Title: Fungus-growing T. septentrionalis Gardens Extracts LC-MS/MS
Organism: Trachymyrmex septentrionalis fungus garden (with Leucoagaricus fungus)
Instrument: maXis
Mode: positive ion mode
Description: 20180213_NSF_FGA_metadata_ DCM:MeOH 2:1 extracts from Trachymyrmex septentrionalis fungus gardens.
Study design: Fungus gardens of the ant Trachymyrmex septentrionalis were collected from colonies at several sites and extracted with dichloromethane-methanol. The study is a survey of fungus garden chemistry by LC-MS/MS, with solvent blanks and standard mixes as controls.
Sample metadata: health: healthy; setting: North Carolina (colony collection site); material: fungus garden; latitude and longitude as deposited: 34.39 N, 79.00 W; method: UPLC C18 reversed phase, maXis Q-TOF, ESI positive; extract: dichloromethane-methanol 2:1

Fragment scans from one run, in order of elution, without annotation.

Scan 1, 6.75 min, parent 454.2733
peak 105.0783 110
peak 135.0603 103
peak 161.0879 175
peak 161.1063 113
peak 164.0715 76
peak 173.1532 110
peak 177.0167 82
peak 193.1073 140
peak 199.0730 84
peak 214.0362 79
peak 239.1416 999
peak 239.1791 77
peak 240.1389 95
peak 247.0847 134
peak 281.1239 76
peak 344.0533 94
peak 358.1565 99
peak 393.1522 91
peak 393.1792 88
peak 434.2717 77
peak 434.3559 108
peak 452.7476 104

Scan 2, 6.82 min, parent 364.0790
peak 103.0558 129
peak 105.0663 999
peak 106.0724 137
peak 119.0343 72
peak 120.0594 70
peak 129.0717 81
peak 150.0479 70
peak 165.9777 99
peak 166.9882 383
peak 167.9965 228
peak 169.1046 70
peak 179.0940 101
peak 182.0764 85
peak 183.0853 183
peak 184.0755 113
peak 197.0963 140
peak 236.1862 171
peak 237.1938 153
peak 260.0179 303
peak 286.0295 371
peak 359.1550 129
peak 364.0805 564

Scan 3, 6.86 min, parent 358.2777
peak 114.0788 105
peak 117.0644 102
peak 121.0605 100
peak 134.0959 129
peak 135.0840 101
peak 149.0497 106
peak 167.9789 188
peak 171.1181 114
peak 176.9565 93
peak 184.0187 132
peak 190.0847 153
peak 191.1394 999
peak 208.0981 146
peak 211.1399 94
peak 219.1989 90
peak 233.1700 141
peak 256.1313 102
peak 259.1998 78
peak 268.1251 100
peak 285.1564 137
peak 290.1358 112
peak 300.0168 104

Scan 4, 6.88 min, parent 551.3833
peak 137.0619 561
peak 137.0908 89
peak 138.0682 151
peak 146.0487 99
peak 146.0623 112
peak 155.0105 184
peak 159.0786 125
peak 170.0607 109
peak 184.0398 125
peak 188.0685 999
peak 189.0739 83
peak 205.0997 194
peak 206.0964 83
peak 210.0529 171
peak 224.1198 73
peak 245.1059 80
peak 284.2721 89
peak 326.2550 69
peak 347.3014 122
peak 348.2989 132
peak 492.2729 69
peak 549.4439 263

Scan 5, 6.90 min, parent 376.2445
peak 121.1005 93
peak 132.0388 84
peak 136.1109 226
peak 141.0204 76
peak 151.0550 83
peak 165.1048 76
peak 168.0143 77
peak 181.0806 94
peak 193.9269 92
peak 200.1217 76
peak 203.0863 75
peak 204.0872 79
peak 204.1118 101
peak 264.1056 228
peak 308.2876 84
peak 316.2033 110
peak 321.1469 105
peak 333.1106 107
peak 339.2457 95
peak 344.2887 92
peak 371.8983 77
peak 376.2424 999

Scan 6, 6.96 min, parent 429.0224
peak 167.9930 688
peak 168.9944 73
peak 169.9888 71
peak 228.0459 22
peak 234.0426 152
peak 262.0353 999
peak 263.0422 156
peak 264.0414 79

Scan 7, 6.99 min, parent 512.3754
peak 120.0779 59
peak 137.0564 999
peak 138.0675 148
peak 151.0696 67
peak 166.0823 30
peak 347.2793 129
peak 348.2974 33

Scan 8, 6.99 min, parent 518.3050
peak 98.0951 87
peak 105.0719 609
peak 134.0574 131
peak 188.1325 643
peak 189.1431 81
peak 199.9684 82
peak 216.1229 113
peak 220.0547 100
peak 228.1075 171
peak 254.1185 120
peak 285.1819 91
peak 287.1455 300
peak 295.1931 85
peak 310.1883 282
peak 311.1973 97
peak 313.1639 96
peak 321.2299 140
peak 414.2445 999
peak 415.2425 158
peak 415.2739 115
peak 441.2591 115
peak 518.3007 342

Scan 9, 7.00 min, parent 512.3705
peak 120.0592 24
peak 120.0787 26
peak 137.0571 999
peak 138.0648 115
peak 151.0816 23
peak 166.0883 45
peak 347.3073 103
peak 348.3084 41

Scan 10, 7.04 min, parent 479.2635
peak 100.1058 122
peak 129.0536 131
peak 133.0959 104
peak 137.0582 704
peak 151.0748 543
peak 163.0830 178
peak 166.9895 103
peak 173.1230 97
peak 205.0589 141
peak 207.0652 123
peak 208.0209 112
peak 236.1241 109
peak 277.0725 100
peak 311.2298 103
peak 313.0789 106
peak 339.2803 132
peak 347.3022 123
peak 359.2134 118
peak 403.2074 122
peak 422.3410 98
peak 459.3381 115
peak 479.2614 999

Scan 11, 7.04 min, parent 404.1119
peak 105.0697 999
peak 106.0757 72
peak 137.0696 41
peak 144.0578 53
peak 148.0228 55
peak 149.0253 64
peak 151.0804 157
peak 159.0803 122
peak 160.0890 89
peak 167.9924 57
peak 177.0929 41
peak 193.0956 42
peak 215.1192 47
peak 223.1065 49
peak 233.1298 39
peak 237.1224 49
peak 238.1242 81
peak 275.2394 143
peak 276.2444 59
peak 320.2589 48
peak 360.3227 59
peak 370.1252 100

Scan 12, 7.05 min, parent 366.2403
peak 159.1219 33
peak 161.0898 40
peak 166.9848 138
peak 168.9839 33
peak 179.1020 30
peak 190.1579 35
peak 191.1487 31
peak 197.9596 39
peak 198.9544 119
peak 199.9664 34
peak 212.1247 42
peak 216.0343 39
peak 265.8772 30
peak 266.1760 42
peak 281.1638 36
peak 283.1998 31
peak 299.1960 45
peak 320.2970 33
peak 325.2029 34
peak 334.1408 30
peak 352.2214 32
peak 366.2435 999

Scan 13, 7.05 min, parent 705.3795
peak 125.0633 15
peak 169.9876 16
peak 269.0079 17
peak 283.1827 17
peak 297.2743 22
peak 309.2700 16
peak 328.1708 19
peak 337.0953 16
peak 341.1696 16
peak 347.1892 22
peak 393.2906 16
peak 404.1477 21
peak 422.9609 18
peak 503.2244 18
peak 579.3557 19
peak 611.2841 17
peak 625.2927 55
peak 626.3041 18
peak 665.3893 15
peak 702.8946 15
peak 703.3625 18
peak 705.3754 999

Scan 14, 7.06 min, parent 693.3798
peak 99.1226 49
peak 119.0310 39
peak 119.0781 32
peak 133.0835 65
peak 177.1026 47
peak 206.1143 31
peak 232.1391 40
peak 334.1107 34
peak 341.1492 31
peak 389.2057 36
peak 410.2820 31
peak 487.2724 44
peak 488.2355 47
peak 515.1870 36
peak 523.0693 40
peak 573.3707 32
peak 637.5092 31
peak 665.4128 35
peak 691.2910 43
peak 691.3668 143
peak 691.4158 96
peak 693.3895 999

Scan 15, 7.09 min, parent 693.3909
peak 131.0480 199
peak 133.0773 167
peak 134.0984 179
peak 136.0932 187
peak 177.1191 214
peak 183.1367 161
peak 207.0400 228
peak 269.2195 165
peak 271.1624 282
peak 275.0262 224
peak 296.1682 167
peak 315.1565 179
peak 325.2274 205
peak 337.1622 258
peak 356.1407 183
peak 373.1987 173
peak 387.2565 193
peak 403.1630 177
peak 407.2444 173
peak 645.4247 165
peak 691.4489 308
peak 693.3923 999

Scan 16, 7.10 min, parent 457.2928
peak 155.0548 84
peak 165.0859 132
peak 176.1411 79
peak 177.0475 106
peak 181.1178 86
peak 196.0715 75
peak 201.0844 76
peak 239.1172 92
peak 258.2311 101
peak 289.1399 76
peak 311.2190 88
peak 316.2771 77
peak 332.2707 85
peak 339.1343 106
peak 359.1917 153
peak 361.3250 112
peak 362.1169 98
peak 377.2104 84
peak 393.2473 101
peak 403.2911 85
peak 416.1452 75
peak 457.2924 999

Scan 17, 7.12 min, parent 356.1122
peak 105.0678 176
peak 119.0821 51
peak 133.0621 988
peak 134.0654 166
peak 136.0161 125
peak 147.0795 172
peak 148.0219 129
peak 149.0259 187
peak 161.0880 47
peak 167.9929 176
peak 175.1119 252
peak 179.9894 78
peak 189.1251 179
peak 190.1327 159
peak 207.0799 99
peak 208.0916 64
peak 266.0569 123
peak 300.0482 469
peak 301.0516 90
peak 322.1225 205
peak 323.1252 80
peak 356.1122 999

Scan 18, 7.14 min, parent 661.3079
peak 136.0742 36
peak 146.0887 30
peak 152.0165 31
peak 177.0469 28
peak 183.1472 35
peak 225.0964 34
peak 239.0222 28
peak 266.2663 33
peak 272.1892 51
peak 307.2054 46
peak 340.6662 35
peak 352.2423 30
peak 455.1389 185
peak 456.1359 35
peak 492.2277 32
peak 559.3424 31
peak 562.2848 29
peak 591.0184 37
peak 605.2533 104
peak 606.2310 38
peak 658.4006 28
peak 661.3040 999

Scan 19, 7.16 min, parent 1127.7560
peak 340.2827 336
peak 397.2554 123
peak 469.3235 160
peak 552.3642 297
peak 553.3507 132
peak 570.3719 318
peak 665.4493 999
peak 666.4562 396
peak 683.4659 604
peak 684.4462 166
peak 778.5402 121
peak 796.5423 574
peak 797.5504 340
peak 798.5503 154
peak 865.5705 423
peak 866.5528 128
peak 866.5956 176
peak 883.5834 201
peak 884.5659 119
peak 978.6423 327
peak 979.6583 223
peak 980.6681 146

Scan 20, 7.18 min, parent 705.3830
peak 115.0486 522
peak 133.0795 667
peak 159.0784 472
peak 177.1210 776
peak 221.1288 527
peak 311.2763 931
peak 311.2982 949
peak 312.2527 613
peak 312.2936 999
peak 343.7417 545
peak 497.2359 522
peak 513.8314 567
peak 535.2295 599
peak 556.6294 513
peak 580.3097 581
peak 595.3121 540
peak 625.2867 758
peak 625.3348 563
peak 626.3046 517
peak 681.0454 522
peak 694.1417 508
peak 694.2124 472

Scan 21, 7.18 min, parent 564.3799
peak 132.0988 75
peak 173.1283 33
peak 195.0821 36
peak 200.1996 190
peak 213.0859 81
peak 215.1368 59
peak 231.0892 37
peak 243.1306 35
peak 245.1458 27
peak 271.9559 27
peak 282.2749 999
peak 283.2172 31
peak 283.2805 256
peak 296.2003 25
peak 307.2601 29
peak 312.2892 85
peak 313.2939 34
peak 340.2713 67
peak 341.2801 40
peak 413.2242 26
peak 538.0850 25
peak 552.3465 33

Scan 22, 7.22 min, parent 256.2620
peak 107.0508 123
peak 109.0779 92
peak 116.1063 328
peak 131.0924 86
peak 133.1055 119
peak 135.1127 91
peak 144.0838 129
peak 147.1156 101
peak 153.1269 81
peak 157.0955 93
peak 167.0811 93
peak 169.0932 73
peak 169.9884 91
peak 172.1694 85
peak 175.1567 95
peak 179.0775 70
peak 185.1323 83
peak 187.1422 102
peak 188.1417 67
peak 189.1577 93
peak 240.0405 78
peak 256.2604 999

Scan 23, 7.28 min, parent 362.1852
peak 100.0707 80
peak 100.1122 109
peak 137.0624 112
peak 151.0698 347
peak 185.0007 119
peak 193.1034 192
peak 216.0844 85
peak 226.1270 108
peak 234.1158 92
peak 245.8256 88
peak 248.1104 134
peak 259.1094 107
peak 269.3059 99
peak 283.2641 143
peak 285.0999 368
peak 285.1999 117
peak 286.0984 87
peak 298.1586 258
peak 313.7795 118
peak 360.2719 81
peak 360.3691 369
peak 362.1854 999

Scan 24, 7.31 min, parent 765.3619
peak 127.0695 29
peak 133.0872 51
peak 136.0814 27
peak 177.1121 28
peak 191.1432 30
peak 283.2646 111
peak 378.3007 46
peak 385.7328 27
peak 412.2879 70
peak 434.2545 31
peak 435.2753 36
peak 436.2944 28
peak 443.2827 28
peak 496.9017 31
peak 686.7953 28
peak 707.4041 999
peak 708.4052 212
peak 708.5145 28
peak 708.5519 30
peak 709.3867 119
peak 720.5016 27
peak 744.4728 31

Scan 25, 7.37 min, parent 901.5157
peak 101.0627 194
peak 129.0572 635
peak 130.0591 162
peak 155.0725 437
peak 173.0815 999
peak 211.1357 601
peak 212.1434 160
peak 217.1134 142
peak 229.1480 135
peak 255.1588 393
peak 317.2050 175
peak 345.1506 141
peak 401.1805 160
peak 401.2223 597
peak 402.2252 147
peak 427.2240 187
peak 445.2464 367
peak 495.2309 167
peak 629.3527 281
peak 673.3833 158
peak 847.4360 365
peak 901.5215 249

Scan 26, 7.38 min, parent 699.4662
peak 101.0584 9
peak 111.0517 9
peak 117.0911 14
peak 125.1307 12
peak 133.0592 10
peak 139.1203 13
peak 184.0746 11
peak 191.7744 12
peak 221.0447 18
peak 222.8807 9
peak 242.1193 9
peak 283.2617 40
peak 289.2472 10
peak 307.2618 13
peak 308.2806 18
peak 311.2904 19
peak 362.1922 10
peak 439.3007 9
peak 530.2880 13
peak 533.2891 13
peak 566.2023 10
peak 699.4644 999

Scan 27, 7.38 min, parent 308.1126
peak 95.0870 59
peak 96.1000 65
peak 109.0034 43
peak 109.1028 49
peak 136.0187 77
peak 150.1335 45
peak 151.0776 40
peak 165.0839 49
peak 166.9834 154
peak 167.9925 999
peak 168.0532 41
peak 168.1053 45
peak 168.9914 141
peak 169.9898 107
peak 181.0977 39
peak 190.1644 47
peak 203.1779 41
peak 204.1823 41
peak 226.2145 136
peak 244.1147 60
peak 261.2588 47
peak 308.1126 664

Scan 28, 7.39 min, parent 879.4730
peak 191.1205 16
peak 232.1339 24
peak 278.1421 17
peak 292.1656 15
peak 333.2990 16
peak 378.2608 19
peak 395.1988 16
peak 423.7468 15
peak 451.2100 56
peak 451.2702 102
peak 452.2538 29
peak 453.2753 22
peak 474.2570 23
peak 476.2830 19
peak 502.3543 18
peak 799.6631 16
peak 842.4849 17
peak 875.5374 20
peak 875.6190 23
peak 876.5766 26
peak 876.6210 21
peak 879.4816 999

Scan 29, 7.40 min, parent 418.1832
peak 135.0746 24
peak 137.0583 36
peak 143.0701 24
peak 151.0725 24
peak 153.8844 25
peak 163.1178 28
peak 175.1123 77
peak 183.0781 29
peak 189.0842 25
peak 191.0758 34
peak 191.1438 999
peak 192.1486 184
peak 199.0723 27
peak 223.0861 27
peak 228.0437 23
peak 240.0810 60
peak 252.1484 35
peak 268.0790 130
peak 269.0760 26
peak 317.1059 35
peak 338.2826 25
peak 418.1790 775

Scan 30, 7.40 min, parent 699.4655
peak 117.0921 21
peak 133.0890 41
peak 136.0197 25
peak 164.0737 20
peak 177.0949 21
peak 184.0667 18
peak 227.1362 26
peak 229.1208 22
peak 253.1844 22
peak 290.0149 23
peak 332.2310 25
peak 457.2972 20
peak 476.6900 25
peak 493.2738 18
peak 511.2260 22
peak 533.2942 24
peak 543.1959 23
peak 565.1397 25
peak 613.3769 19
peak 640.4134 24
peak 697.3582 20
peak 699.4629 999

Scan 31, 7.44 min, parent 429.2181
peak 106.0751 115
peak 133.0619 135
peak 149.0964 105
peak 151.0754 850
peak 165.0873 99
peak 174.9985 108
peak 175.1121 115
peak 179.1157 196
peak 191.1386 185
peak 193.0800 95
peak 212.0781 116
peak 219.0052 161
peak 240.1528 97
peak 247.0025 168
peak 301.0696 158
peak 301.1332 108
peak 301.1753 100
peak 329.0746 347
peak 330.0753 344
peak 333.2605 112
peak 427.2560 157
peak 429.2124 999

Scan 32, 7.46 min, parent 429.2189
peak 105.0705 163
peak 106.0623 210
peak 119.0451 147
peak 128.0679 161
peak 151.0788 701
peak 179.1120 164
peak 180.1203 205
peak 182.1062 167
peak 191.1349 198
peak 192.1437 141
peak 203.1661 195
peak 219.0040 347
peak 223.1006 193
peak 246.9790 145
peak 258.0591 155
peak 329.0739 158
peak 330.0717 140
peak 333.2753 322
peak 341.1964 167
peak 421.1234 138
peak 427.2830 143
peak 429.2143 999

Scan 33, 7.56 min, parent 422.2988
peak 98.9843 348
peak 100.1100 357
peak 105.0676 434
peak 135.0255 336
peak 144.0818 321
peak 167.0999 280
peak 171.1426 794
peak 181.1274 312
peak 191.1666 297
peak 223.1105 297
peak 234.1089 345
peak 241.1715 342
peak 251.1400 735
peak 266.1393 297
peak 272.1473 288
peak 275.1542 336
peak 329.1875 274
peak 330.2006 280
peak 354.3132 282
peak 404.2918 999
peak 405.3138 318
peak 406.2333 285

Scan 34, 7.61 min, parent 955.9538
peak 525.1910 61
peak 534.3740 33
peak 581.1521 71
peak 581.1953 138
peak 581.2587 325
peak 581.3313 38
peak 582.2161 56
peak 582.2546 100
peak 583.2746 71
peak 590.2205 41
peak 632.3501 41
peak 634.8234 33
peak 637.3063 999
peak 638.3273 395
peak 638.4099 36
peak 639.3122 152
peak 652.8605 39
peak 714.3787 38
peak 805.9116 46
peak 951.5873 51
peak 952.5921 43
peak 952.6498 56

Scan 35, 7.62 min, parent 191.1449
peak 105.0731 88
peak 107.0509 149
peak 107.0889 106
peak 115.0602 83
peak 119.0882 204
peak 121.0687 73
peak 129.0732 51
peak 133.0666 241
peak 135.0833 210
peak 144.0558 55
peak 146.8586 89
peak 147.0836 322
peak 147.1057 64
peak 161.1008 296
peak 162.0921 68
peak 163.1156 146
peak 164.1157 72
peak 166.1791 68
peak 174.1004 51
peak 174.9036 60
peak 175.1124 627
peak 191.1439 999

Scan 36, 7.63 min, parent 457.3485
peak 100.1094 31
peak 123.0845 34
peak 123.1195 31
peak 144.0802 85
peak 146.0633 186
peak 151.0757 204
peak 151.1015 28
peak 159.0933 204
peak 165.0912 33
peak 167.9944 28
peak 188.0730 999
peak 189.0765 90
peak 205.0990 149
peak 209.0997 77
peak 219.9898 37
peak 224.1122 89
peak 261.0713 35
peak 301.0927 34
peak 306.1929 88
peak 307.2016 38
peak 361.3128 89
peak 455.2913 41

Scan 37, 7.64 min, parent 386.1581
peak 107.0466 339
peak 108.0501 61
peak 121.0627 150
peak 121.0769 79
peak 133.0975 57
peak 134.1051 76
peak 135.0804 424
peak 136.0288 120
peak 147.0491 63
peak 166.0383 87
peak 166.9785 184
peak 166.9965 143
peak 167.9882 380
peak 168.0031 308
peak 169.9961 60
peak 216.1044 61
peak 260.0162 759
peak 261.0292 171
peak 262.0178 65
peak 286.2137 56
peak 384.3177 86
peak 386.1539 999

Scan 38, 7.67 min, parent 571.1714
peak 137.0622 43
peak 192.1714 39
peak 209.1254 37
peak 235.1497 35
peak 244.0128 55
peak 257.2250 38
peak 263.1423 36
peak 333.2631 52
peak 354.3413 42
peak 368.3518 51
peak 369.3388 46
peak 377.0374 100
peak 378.0349 56
peak 399.0229 242
peak 400.0368 72
peak 401.0253 49
peak 404.1803 307
peak 405.1852 74
peak 407.1230 57
peak 497.1401 38
peak 509.3092 35
peak 571.1666 999

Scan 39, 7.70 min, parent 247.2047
peak 109.0435 47
peak 129.0687 47
peak 149.0169 33
peak 161.0924 34
peak 173.0919 64
peak 175.1064 53
peak 176.1096 39
peak 187.1130 49
peak 188.1194 25
peak 195.1742 15
peak 200.1337 35
peak 203.1660 42
peak 215.1508 36
peak 216.1402 68
peak 217.1557 145
peak 231.1740 613
peak 232.1756 116
peak 233.1729 37
peak 247.2018 999

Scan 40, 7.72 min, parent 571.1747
peak 101.0318 45
peak 137.0582 53
peak 216.2049 45
peak 244.0137 120
peak 244.9998 55
peak 296.3043 46
peak 377.0498 227
peak 378.0680 105
peak 399.0303 357
peak 400.0307 115
peak 401.0079 76
peak 404.1351 59
peak 404.1946 586
peak 405.1783 130
peak 406.1961 97
peak 472.3762 52
peak 551.4606 47
peak 552.5593 53
peak 569.3826 47
peak 569.4754 176
peak 569.5020 170
peak 571.1831 999

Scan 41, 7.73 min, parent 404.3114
peak 126.0507 834
peak 147.1214 417
peak 149.1377 533
peak 151.0691 999
peak 154.0829 719
peak 161.1307 456
peak 179.1543 533
peak 222.1539 428
peak 251.0309 576
peak 263.2372 406
peak 274.0924 516
peak 291.2519 423
peak 305.1012 450
peak 321.3201 511
peak 321.3354 533
peak 322.1318 747
peak 322.3723 395
peak 364.1630 395
peak 385.2908 417
peak 386.3017 675
peak 387.3950 428
peak 402.3208 466

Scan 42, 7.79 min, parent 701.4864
peak 104.1101 13
peak 188.0946 15
peak 259.2419 12
peak 309.2584 15
peak 310.2839 24
peak 311.2798 20
peak 327.0589 15
peak 371.2865 12
peak 375.2797 19
peak 389.2976 13
peak 394.3184 15
peak 453.2301 18
peak 579.3404 15
peak 579.3818 14
peak 585.3600 15
peak 659.2833 22
peak 659.3187 23
peak 660.2006 12
peak 660.2913 19
peak 699.4879 27
peak 699.5921 16
peak 701.4834 999

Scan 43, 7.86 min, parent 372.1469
peak 105.0716 31
peak 121.0641 91
peak 121.1021 47
peak 133.0747 26
peak 135.0812 48
peak 148.0817 32
peak 149.0933 444
peak 166.9834 130
peak 167.9616 32
peak 167.9918 142
peak 168.9953 29
peak 170.0053 27
peak 175.0524 28
peak 177.1883 28
peak 191.1441 84
peak 260.0191 542
peak 261.0302 116
peak 262.0218 28
peak 316.0795 999
peak 317.0835 184
peak 318.0732 76
peak 318.1415 26

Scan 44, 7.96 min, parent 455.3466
peak 133.1030 103
peak 147.1185 102
peak 149.1314 97
peak 151.0691 178
peak 151.0920 98
peak 155.0891 80
peak 156.0882 92
peak 159.1055 104
peak 159.1197 105
peak 162.1288 122
peak 173.1285 143
peak 193.2005 84
peak 221.1770 104
peak 245.2103 90
peak 292.0716 124
peak 301.2148 81
peak 355.2440 80
peak 359.4237 99
peak 362.2572 98
peak 437.3257 343
peak 437.3928 207
peak 455.3462 999

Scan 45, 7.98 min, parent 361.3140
peak 100.1148 31
peak 121.0646 116
peak 121.1000 45
peak 123.0812 75
peak 123.1182 35
peak 124.0390 33
peak 135.1164 56
peak 139.0862 55
peak 140.1102 29
peak 149.0910 28
peak 151.0774 999
peak 152.0807 113
peak 163.1531 44
peak 167.9949 41
peak 191.1715 29
peak 217.0472 26
peak 238.2165 40
peak 243.1963 28
peak 261.2410 25
peak 316.1773 31
peak 359.2061 26
peak 361.3174 25

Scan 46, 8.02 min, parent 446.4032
peak 109.1039 80
peak 135.0869 62
peak 137.0674 65
peak 151.0723 999
peak 151.1547 78
peak 167.9910 133
peak 172.0008 61
peak 177.1548 104
peak 179.1319 91
peak 235.0360 59
peak 279.2277 78
peak 281.1978 75
peak 295.1782 59
peak 297.2696 73
peak 347.3153 169
peak 347.3684 60
peak 348.2790 66
peak 348.3476 63
peak 348.3642 69
peak 354.3812 61
peak 361.2652 56
peak 444.4519 100

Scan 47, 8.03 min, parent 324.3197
peak 165.9765 105
peak 166.9832 92
peak 199.9279 41
peak 199.9613 324
peak 199.9921 50
peak 242.2430 999
peak 243.2428 214

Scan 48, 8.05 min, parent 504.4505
peak 121.0487 64
peak 135.0773 74
peak 149.1028 93
peak 151.0736 242
peak 159.0864 64
peak 165.0995 415
peak 169.9750 61
peak 177.0953 999
peak 178.0874 152
peak 189.1508 59
peak 191.1067 452
peak 191.1456 351
peak 247.0822 57
peak 275.1456 66
peak 279.1251 65
peak 359.3013 69
peak 373.3192 538
peak 374.3066 109
peak 374.3245 128
peak 501.2969 175
peak 501.3664 105
peak 502.3372 139

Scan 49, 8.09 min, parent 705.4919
peak 135.0887 93
peak 161.1134 100
peak 282.1078 90
peak 327.0759 560
peak 327.1220 181
peak 344.2011 95
peak 363.2159 97
peak 363.2531 269
peak 363.3385 95
peak 364.0785 124
peak 364.2023 82
peak 364.2519 133
peak 453.2194 999
peak 453.2719 88
peak 454.2319 174
peak 504.7911 96
peak 579.3548 992
peak 580.3806 427
peak 643.4166 96
peak 703.4518 84
peak 703.4936 99
peak 703.7877 93

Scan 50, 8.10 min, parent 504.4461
peak 151.0740 298
peak 151.1049 211
peak 165.1004 320
peak 177.0918 999
peak 177.1231 858
peak 178.0990 227
peak 191.0992 531
peak 191.1459 315
peak 192.1527 149
peak 205.1203 145
peak 373.2812 651
peak 373.3405 376
peak 373.3875 346
peak 374.2674 217
peak 423.9670 204
peak 424.0815 179
peak 501.2999 515
peak 501.3553 262
peak 501.4343 174
peak 502.2748 328
peak 502.3067 232
peak 502.3736 207

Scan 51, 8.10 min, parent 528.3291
peak 103.0526 261
peak 104.9869 251
peak 105.0642 999
peak 137.0740 476
peak 138.0787 182
peak 162.1104 197
peak 167.0901 221
peak 168.0567 180
peak 181.0281 199
peak 184.1243 190
peak 185.0574 268
peak 185.0825 312
peak 185.1076 330
peak 191.1070 201
peak 242.0753 255
peak 251.0748 199
peak 363.2827 182
peak 387.1208 227
peak 422.3190 219
peak 454.3779 342
peak 455.3658 188
peak 470.2648 219

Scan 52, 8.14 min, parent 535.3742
peak 95.0836 252
peak 123.0442 268
peak 137.0715 396
peak 153.0526 861
peak 153.0753 309
peak 163.0502 364
peak 167.0656 999
peak 177.0924 414
peak 190.0981 254
peak 191.1260 349
peak 243.1655 230
peak 245.1825 360
peak 245.2340 343
peak 329.2288 360
peak 349.2567 236
peak 367.2082 233
peak 379.2282 369
peak 381.2535 423
peak 382.2360 257
peak 399.2707 472
peak 400.2456 283
peak 533.2679 278

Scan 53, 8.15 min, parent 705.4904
peak 200.1804 94
peak 239.1794 121
peak 249.0979 92
peak 251.0598 104
peak 327.0634 430
peak 328.0844 140
peak 361.3528 108
peak 453.2128 662
peak 453.2759 238
peak 454.2173 176
peak 506.2533 112
peak 579.3412 999
peak 579.4208 221
peak 579.4542 343
peak 580.3691 263
peak 580.4320 135
peak 580.4721 137
peak 580.5690 104
peak 647.3989 95
peak 703.5316 91
peak 703.5814 187
peak 705.4805 578

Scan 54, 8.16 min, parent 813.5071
peak 111.0340 549
peak 111.0508 283
peak 111.1143 193
peak 129.0530 606
peak 133.0773 173
peak 137.1048 197
peak 147.0611 253
peak 184.0535 181
peak 211.1313 415
peak 229.1439 999
peak 311.2728 424
peak 311.2992 413
peak 312.2872 254
peak 329.2287 215
peak 357.1691 173
peak 361.2950 364
peak 363.3231 172
peak 383.1642 207
peak 460.4215 225
peak 641.3398 672
peak 642.3316 340
peak 811.1763 215

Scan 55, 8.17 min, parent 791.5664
peak 117.0744 41
peak 123.1195 34
peak 170.0891 32
peak 173.1344 27
peak 191.1353 40
peak 254.1081 31
peak 272.9759 26
peak 433.3804 33
peak 512.3576 36
peak 513.2982 26
peak 517.3118 28
peak 534.0210 25
peak 551.4186 28
peak 711.3254 27
peak 715.4501 31
peak 733.1220 37
peak 752.2135 28
peak 775.7179 27
peak 787.4702 32
peak 789.4943 178
peak 789.5856 55
peak 791.5726 999

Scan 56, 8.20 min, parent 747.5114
peak 115.0562 42
peak 126.0793 44
peak 175.1235 41
peak 184.0756 37
peak 189.0720 36
peak 196.1242 38
peak 225.1350 36
peak 327.0783 36
peak 381.0607 42
peak 384.3176 37
peak 386.3395 79
peak 387.3728 61
peak 432.7970 36
peak 519.3483 46
peak 535.2692 39
peak 556.3424 47
peak 579.3194 36
peak 671.7971 36
peak 688.9015 45
peak 705.4967 53
peak 745.4706 60
peak 747.5220 999

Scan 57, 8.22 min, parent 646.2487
peak 97.1047 25
peak 138.1230 23
peak 152.0880 21
peak 239.0903 28
peak 249.0818 21
peak 266.0263 33
peak 267.0866 26
peak 312.0415 22
peak 361.9818 58
peak 363.2227 31
peak 404.2012 45
peak 438.1738 999
peak 439.1790 220
peak 440.1771 46
peak 474.0956 26
peak 478.2784 25
peak 482.1790 26
peak 586.4588 22
peak 599.3766 25
peak 643.3927 29
peak 644.0244 22
peak 646.2462 500

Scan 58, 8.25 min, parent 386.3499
peak 105.0725 121
peak 107.0802 66
peak 109.0927 60
peak 110.1066 42
peak 114.1085 52
peak 125.1297 59
peak 135.1105 113
peak 135.1400 51
peak 149.1267 72
peak 149.1410 62
peak 161.1612 41
peak 163.1496 87
peak 166.1176 44
peak 189.1585 84
peak 256.2426 41
peak 258.2269 45
peak 260.2548 56
peak 269.2197 70
peak 285.2306 43
peak 304.2594 999
peak 305.2606 272
peak 384.3167 53

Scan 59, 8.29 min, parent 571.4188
peak 95.0969 324
peak 111.0886 290
peak 126.0772 270
peak 137.0531 999
peak 137.0769 371
peak 191.1480 239
peak 213.1541 293
peak 223.1461 380
peak 230.1242 234
peak 234.2184 217
peak 264.1298 245
peak 285.2818 276
peak 297.2033 245
peak 319.1153 242
peak 324.1882 276
peak 402.2470 253
peak 403.2701 245
peak 403.3319 239
peak 407.3001 245
peak 418.2801 245
peak 445.2327 239
peak 569.4592 312

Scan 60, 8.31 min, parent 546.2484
peak 159.0813 34
peak 160.0988 35
peak 173.1092 34
peak 175.1000 154
peak 176.1238 49
peak 183.0521 35
peak 191.1546 39
peak 231.1694 999
peak 232.1387 35
peak 232.1755 166
peak 233.1903 31
peak 251.0395 50
peak 267.1531 34
peak 293.1838 63
peak 340.0653 36
peak 382.2709 28
peak 396.1166 29
peak 396.1790 35
peak 490.1747 82
peak 490.2132 54
peak 491.1903 38
peak 533.3146 35

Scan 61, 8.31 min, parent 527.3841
peak 137.0619 140
peak 148.1015 68
peak 165.0573 69
peak 191.1517 82
peak 214.0739 93
peak 214.1053 75
peak 222.1023 153
peak 222.1409 73
peak 224.1076 85
peak 239.1261 63
peak 250.0612 60
peak 260.1334 60
peak 298.1221 56
peak 338.3181 61
peak 360.3428 59
peak 455.3815 58
peak 466.4823 64
peak 498.3421 66
peak 525.3593 108
peak 525.4127 72
peak 525.4474 59
peak 527.3857 999

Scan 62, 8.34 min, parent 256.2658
peak 95.0789 308
peak 102.0877 999
peak 116.1233 409
peak 130.1185 253
peak 144.1440 354
peak 170.1933 544
peak 173.1665 392
peak 186.1693 261
peak 226.0679 211
peak 237.2151 270
peak 238.2401 211
peak 242.0775 426

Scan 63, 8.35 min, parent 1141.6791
peak 111.0488 206
peak 129.0588 301
peak 147.0708 138
peak 193.1252 128
peak 211.1350 936
peak 212.1409 181
peak 229.1451 999
peak 329.2346 240
peak 339.1878 339
peak 357.1904 269
peak 439.2736 576
peak 440.2663 137
peak 457.2279 124
peak 457.2813 823
peak 458.2822 302
peak 567.3128 157
peak 585.3187 152
peak 667.4113 151
peak 685.4143 321
peak 686.3880 110
peak 913.5479 136
peak 1141.6654 137
